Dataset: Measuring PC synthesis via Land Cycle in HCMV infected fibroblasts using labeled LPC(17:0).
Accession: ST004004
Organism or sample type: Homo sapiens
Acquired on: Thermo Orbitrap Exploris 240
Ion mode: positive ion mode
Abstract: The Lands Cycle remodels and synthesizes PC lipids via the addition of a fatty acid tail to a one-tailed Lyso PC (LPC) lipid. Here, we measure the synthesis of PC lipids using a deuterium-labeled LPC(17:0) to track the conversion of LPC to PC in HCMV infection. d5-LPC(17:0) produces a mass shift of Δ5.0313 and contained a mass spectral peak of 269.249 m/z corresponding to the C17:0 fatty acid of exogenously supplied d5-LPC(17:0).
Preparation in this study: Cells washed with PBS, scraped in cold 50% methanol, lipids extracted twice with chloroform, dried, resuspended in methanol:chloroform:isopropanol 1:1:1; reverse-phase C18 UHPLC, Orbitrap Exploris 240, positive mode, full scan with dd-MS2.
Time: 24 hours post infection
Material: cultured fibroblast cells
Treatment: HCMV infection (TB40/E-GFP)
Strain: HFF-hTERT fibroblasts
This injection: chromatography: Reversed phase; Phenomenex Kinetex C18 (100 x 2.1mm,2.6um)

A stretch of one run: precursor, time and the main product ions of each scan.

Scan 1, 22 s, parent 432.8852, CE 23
MZ	Abund
53.222	20.2
57.208	18.3
58.445	19.4
75.340	18.3
87.048	18.0
203.085	100.0
385.995	23.1

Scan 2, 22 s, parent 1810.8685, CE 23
MZ	Abund
182.530	90.5
223.394	100.0
263.775	81.5
345.553	93.6
599.341	84.3
850.428	85.5
1191.556	84.4
1675.660	93.3

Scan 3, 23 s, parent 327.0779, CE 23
MZ	Abund
66.009	27.9
100.878	29.5
327.078	100.0

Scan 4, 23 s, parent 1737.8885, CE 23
MZ	Abund
173.747	100.0
208.476	87.0
286.883	96.1
415.325	83.8
593.237	83.2
634.775	82.4
736.657	87.9
1507.431	86.4

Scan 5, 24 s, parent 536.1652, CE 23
MZ	Abund
56.919	20.4
281.051	38.0
299.062	100.0
415.037	42.0
503.106	41.3

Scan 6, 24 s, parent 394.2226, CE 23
MZ	Abund
54.268	84.0
71.490	80.3
91.572	97.3
91.731	84.0
92.294	78.8
123.677	86.9
138.596	97.1
158.759	90.2
195.711	76.7
201.083	82.6
269.184	87.1
270.442	100.0

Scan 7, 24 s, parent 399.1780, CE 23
MZ	Abund
110.026	2.3
142.106	2.5
317.064	2.2
375.850	2.5
385.193	2.4
399.178	100.0

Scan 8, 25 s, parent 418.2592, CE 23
MZ	Abund
184.204	71.1
314.932	83.3
356.224	78.1
380.405	70.0
408.353	100.0

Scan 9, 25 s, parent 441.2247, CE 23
MZ	Abund
67.956	5.2
147.810	5.1
176.115	5.2
213.929	4.3
233.757	4.5
335.410	4.1
390.032	4.2
419.300	4.7
441.224	100.0

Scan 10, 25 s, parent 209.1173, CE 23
MZ	Abund
135.080	72.1
181.090	4.3
209.117	100.0

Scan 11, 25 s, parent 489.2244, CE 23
MZ	Abund
75.957	7.7
114.119	8.1
181.054	6.9
400.986	8.7
489.225	100.0

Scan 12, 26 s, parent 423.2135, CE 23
MZ	Abund
55.916	6.3
63.034	6.8
202.066	11.4
233.190	7.2
249.076	6.5
356.298	6.6
423.214	100.0

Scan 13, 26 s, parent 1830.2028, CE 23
MZ	Abund
397.911	100.0

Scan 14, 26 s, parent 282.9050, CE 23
MZ	Abund
78.107	48.0
88.978	65.0
202.089	100.0

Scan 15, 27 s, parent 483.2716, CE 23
MZ	Abund
115.966	78.3
143.842	78.8
151.071	84.0
273.314	75.2
298.936	74.4
308.794	81.2
308.815	74.4
364.654	100.0

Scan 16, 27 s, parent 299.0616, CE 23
MZ	Abund
98.927	53.6
202.066	100.0
273.730	49.8
299.061	96.8

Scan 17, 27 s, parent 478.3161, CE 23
MZ	Abund
79.884	55.3
192.146	59.4
202.066	100.0
212.821	57.1
291.238	50.8
381.343	49.0

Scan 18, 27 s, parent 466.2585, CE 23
MZ	Abund
53.970	100.0
90.987	90.2
103.027	99.8
146.134	92.5
159.197	88.3

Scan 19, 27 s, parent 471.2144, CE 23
MZ	Abund
81.998	22.8
100.922	25.9
119.992	22.8
274.897	22.7
284.095	22.3
430.169	24.7
471.213	100.0

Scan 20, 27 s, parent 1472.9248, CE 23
MZ	Abund
151.737	87.2
168.902	87.5
289.065	100.0
1306.359	87.6

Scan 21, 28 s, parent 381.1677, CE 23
MZ	Abund
50.034	5.7
52.460	6.3
55.467	6.2
58.651	6.3
68.611	6.0
72.193	6.6
86.784	6.9
92.406	6.4
92.505	7.5
125.335	6.6
134.452	4.8
148.725	5.5
285.521	6.4
317.412	5.9
381.167	100.0

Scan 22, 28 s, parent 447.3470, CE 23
MZ	Abund
72.029	83.3
96.868	100.0
114.991	83.1
137.174	85.7
366.373	74.6
375.854	69.8

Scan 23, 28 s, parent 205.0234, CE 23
MZ	Abund
95.122	11.1
129.117	11.1
202.065	17.0
205.023	100.0

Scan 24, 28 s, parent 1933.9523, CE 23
MZ	Abund
158.967	72.8
174.768	71.6
218.242	69.0
375.575	75.0
396.551	82.9
896.852	77.3
1010.458	81.3
1264.821	83.9
1267.546	100.0

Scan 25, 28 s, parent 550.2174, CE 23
MZ	Abund
96.012	86.7
302.913	86.5
321.016	86.4
332.056	100.0

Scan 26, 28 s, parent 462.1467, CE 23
MZ	Abund
56.318	57.7
58.671	55.9
73.542	61.6
83.593	57.3
87.837	57.2
96.404	59.0
110.828	59.6
130.364	53.1
134.264	60.4
199.118	57.7
202.066	100.0
248.168	56.0

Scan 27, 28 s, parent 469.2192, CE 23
MZ	Abund
54.985	22.1
75.922	23.0
110.128	23.5
121.116	23.2
168.961	23.4
469.220	100.0

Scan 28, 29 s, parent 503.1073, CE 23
MZ	Abund
135.856	27.6
149.045	36.0
191.841	29.5
234.989	31.5
281.051	58.0
288.141	28.5
299.062	96.3
314.685	28.6
415.036	100.0

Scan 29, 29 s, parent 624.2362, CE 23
MZ	Abund
189.067	53.3
212.000	73.6
251.827	66.2
295.104	100.0
369.121	72.5
614.754	55.1

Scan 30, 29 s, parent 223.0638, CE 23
MZ	Abund
160.058	7.7
207.033	7.5
223.064	100.0

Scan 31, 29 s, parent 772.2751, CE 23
MZ	Abund
107.967	100.0
166.848	56.5
184.060	61.4
196.971	61.7
369.123	80.0
492.708	60.4
532.845	64.2
594.618	60.7

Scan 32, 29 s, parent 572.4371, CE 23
MZ	Abund
101.914	91.1
212.077	81.7
294.315	85.0
309.279	82.4
314.389	77.4
403.708	92.4
485.304	100.0

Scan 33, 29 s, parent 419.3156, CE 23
MZ	Abund
122.892	87.8
135.963	89.8
180.140	100.0
195.137	94.4
227.923	86.6
276.834	91.7

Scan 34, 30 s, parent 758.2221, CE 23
MZ	Abund
80.948	3.6
149.045	8.6
167.056	8.8
221.085	12.1
225.043	5.7
239.096	11.8
281.051	21.9
295.103	7.0
299.062	100.0
341.018	5.8
355.070	35.5
359.028	30.9
415.036	36.2
429.052	3.8
429.089	50.3
475.001	3.7
503.108	42.5
758.221	5.6

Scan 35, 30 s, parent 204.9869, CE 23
MZ	Abund
64.995	9.5
204.987	100.0

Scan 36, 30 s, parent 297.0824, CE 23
MZ	Abund
135.171	97.7
188.848	100.0
276.232	92.0

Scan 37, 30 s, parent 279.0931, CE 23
MZ	Abund
97.047	27.4
102.878	33.6
269.854	30.9
279.093	100.0

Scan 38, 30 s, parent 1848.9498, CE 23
MZ	Abund
429.358	90.7
938.997	100.0
1504.055	85.1
1632.995	90.0

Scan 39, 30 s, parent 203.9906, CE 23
MZ	Abund
61.905	16.3
88.978	19.8
203.991	100.0

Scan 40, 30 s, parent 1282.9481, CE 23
MZ	Abund
360.689	90.2
552.850	82.2
617.489	86.0
958.336	100.0
